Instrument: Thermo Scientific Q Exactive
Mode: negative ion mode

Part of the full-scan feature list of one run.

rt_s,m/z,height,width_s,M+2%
135,438.367,3.6e5,3,-
135,785.498,3.4e5,5,-
135,397.151,3.1e5,6,-
135,341.161,3.1e5,6,-
135,421.333,2.8e5,3,-
135,507.406,2.7e5,4,-
135,400.225,2.5e5,3,-
135,469.317,2.4e5,5,-
135,368.317,1.8e6,5,-
135,392.317,7.9e5,4,-
135,385.236,5.8e5,5,-
135,783.482,3.5e5,5,-
135,539.396,3.1e5,4,-
135,424.224,3.0e5,3,-
135,479.338,2.6e5,2,-
135,499.364,2.6e5,4,-
136,395.353,1.2e6,4,-
136,423.348,8.8e5,5,-
136,363.210,8.7e5,5,-
136,338.315,8.5e5,4,-
136,263.130,5.1e5,2,-
136,187.061,4.7e5,7,-
136,659.505,4.6e5,3,-
136,455.375,4.5e5,7,-
136,342.247,4.3e5,2,-
136,551.431,3.9e5,4,-
136,353.233,3.8e5,2,-
136,315.181,3.7e5,6,-
136,269.067,3.2e5,9,-
136,612.508,1.8e6,4,-
136,633.489,1.6e6,4,-
136,399.221,1.2e6,5,-
136,635.506,6.4e5,2,-
136,469.390,6.1e5,3,-
136,509.385,5.8e5,6,-
136,323.295,5.6e5,5,-
136,626.271,5.0e5,6,-
136,304.031,3.8e5,2,-
136,439.307,3.4e5,5,-
136,413.218,3.3e5,5,-
